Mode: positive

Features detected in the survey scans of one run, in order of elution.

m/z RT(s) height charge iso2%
671.577 1065 9.4e1 - -
397.343 1065 9.2e1 - -
409.352 1065 8.6e1 - -
726.638 1065 7.9e1 - -
567.556 1065 7.9e1 - -
486.397 1065 6.5e1 - -
442.419 1065 4.8e1 - -
349.290 1065 4.2e1 - -
612.187 1065 3.8e1 - -
463.394 1066 1.2e2 - -
657.566 1066 1.2e2 - -
466.420 1066 1.1e2 - -
492.442 1066 9.9e1 - -
541.447 1066 9.5e1 - -
640.547 1066 9.0e1 - -
703.545 1066 8.8e1 - -
686.555 1066 8.7e1 - -
610.188 1066 8.6e1 3 -
417.313 1066 8.0e1 - -
733.575 1066 7.7e1 - -
526.533 1066 7.7e1 - -
483.382 1066 7.3e1 - -
747.585 1066 7.1e1 - -
336.301 1066 6.5e1 - -
420.344 1066 5.4e1 - -
367.319 1066 5.1e1 - -
481.443 1066 1.2e2 - -
477.412 1066 1.1e2 - -
515.428 1066 1.1e2 - -
451.394 1066 1.1e2 - -
423.356 1066 9.9e1 - -
435.367 1066 8.4e1 - -
391.286 1066 7.5e1 - -
582.478 1066 6.6e1 - -
554.448 1066 6.5e1 - -
195.120 1066 4.5e1 - -
352.305 1066 4.4e1 - -
536.179 1066 4.2e1 - -
421.349 1067 1.2e2 - -
467.427 1067 1.0e2 - -
411.358 1067 9.0e1 - -
613.527 1067 8.8e1 - -
719.570 1067 6.6e1 - -
453.406 1067 1.1e2 - -
616.472 1067 8.4e1 - -
405.320 1067 6.9e1 - -
514.427 1067 6.5e1 - -
721.575 1067 6.4e1 - -
745.582 1067 5.8e1 - -
728.604 1068 9.0e1 - -
104.010 1069 1.1e2 - -
115.966 1069 1.1e2 - -
445.791 1069 8.5e1 - -
145.925 1070 1.2e2 - -
126.962 1070 5.6e1 - -
111.985 1071 1.1e2 - -
173.965 1071 9.8e1 - -
270.886 1071 9.0e1 - -
199.984 1071 9.8e1 - -
163.993 1072 5.7e1 - -
398.758 1072 4.1e1 - -
156.972 1072 8.2e1 - -
155.986 1072 5.6e1 - -
242.892 1072 4.7e1 - -
254.917 1072 3.6e1 - -
184.990 1073 7.5e1 - -
326.881 1073 5.5e1 - -
291.858 1073 4.6e1 - -
279.859 1073 4.3e1 - -
109.021 1073 3.3e1 - -
338.877 1073 2.9e1 - -
130.010 1073 9.4e1 - -
277.866 1073 8.4e1 - -
139.992 1073 5.4e1 - -
140.959 1073 4.7e1 - -
512.823 1073 4.4e1 - -
420.786 1073 4.3e1 - -
289.861 1074 8.3e1 - -
140.957 1074 5.1e1 - -
107.962 1074 4.4e1 - -
418.793 1074 2.9e1 - -
102.014 1074 5.5e1 - -
171.994 1075 1.1e2 - -
254.861 1075 8.3e1 - -
453.781 1075 6.7e1 - -
155.993 1075 6.3e1 - -
404.796 1075 4.5e1 - -
138.996 1075 6.2e1 - -
298.888 1075 4.5e1 - -
260.880 1075 4.1e1 - -
525.711 1075 2.8e1 - -
147.970 1076 1.0e2 - -
169.980 1076 9.7e1 - -
110.521 1076 7.7e1 - -
263.869 1076 6.0e1 - -
301.888 1076 5.7e1 - -
267.893 1076 3.1e1 - -
371.791 1076 4.9e1 - -
304.891 1077 9.2e1 - -
276.900 1077 5.3e1 - -
180.993 1077 4.2e1 - -
361.794 1077 3.6e1 - -
143.041 1077 2.9e1 - -
313.903 1077 2.8e1 - -
183.988 1077 7.2e1 - -
200.997 1077 4.9e1 - -
199.986 1077 4.5e1 - -
187.963 1077 3.1e1 - -
167.976 1077 3.0e1 - -
184.985 1078 7.7e1 - -
297.886 1078 1.0e2 - -
275.888 1079 8.6e1 - -
247.946 1079 6.8e1 - -
480.719 1079 6.8e1 - -
131.973 1079 3.1e1 - -
127.968 1079 3.7e1 - -
230.881 1079 3.6e1 - -
291.870 1079 3.3e1 - -
114.968 1080 1.1e2 - -
276.896 1080 6.2e1 - -
509.722 1080 5.3e1 - -
143.046 1080 3.4e1 - -
406.789 1080 3.2e1 - -
206.920 1080 2.9e1 - -
126.965 1081 4.4e1 - -
597.655 1081 3.2e1 - -
260.880 1081 4.1e1 - -
165.985 1081 2.9e1 - -
244.870 1082 4.1e1 - -
365.789 1082 2.7e1 - -
137.973 1083 3.3e1 - -
112.958 1083 3.3e1 - -
509.715 1083 4.8e1 - -
318.793 1084 6.6e1 - -
201.000 1084 3.4e1 - -
509.719 1085 3.1e1 - -
303.886 1087 4.4e1 - -
112.961 1087 3.7e1 - -
125.968 1087 3.0e1 - -
263.866 1088 4.3e1 - -
145.931 1088 4.1e1 - -
408.784 1089 5.8e1 - -
156.970 1089 3.3e1 - -
139.964 1091 8.1e1 - -
143.960 1092 5.3e1 - -
304.889 1093 2.8e1 - -
154.986 1094 9.1e1 - -
111.021 1095 4.1e1 - -
246.864 1099 8.6e1 - -
111.971 1101 4.9e1 - -
287.889 1101 3.4e1 - -
149.954 1104 3.5e1 - -
102.015 1106 2.9e1 - -
258.883 1106 5.5e1 - -
142.964 1107 4.7e1 - -
117.937 1107 4.1e1 - -
135.948 1108 3.4e1 - -
186.960 1110 5.0e1 - -
145.932 1111 4.3e1 - -
246.863 1112 5.3e1 - -
186.956 1112 4.4e1 - -
263.868 1112 3.5e1 - -
142.960 1113 4.5e1 - -
142.963 1117 4.1e1 - -
159.971 1117 3.0e1 - -
246.860 1118 3.6e1 - -
182.971 1122 3.2e1 - -
142.960 1123 3.1e1 - -
158.005 1123 2.9e1 - -
246.861 1123 3.1e1 - -
143.961 1132 5.7e1 - -
163.940 1136 3.0e1 - -
135.947 1137 6.1e1 - -
130.968 1139 3.7e1 - -
145.931 1141 5.0e1 - -
130.965 1152 4.4e1 - -
106.993 1154 3.0e1 - -
186.958 1155 3.0e1 - -
106.991 1157 3.0e1 - -
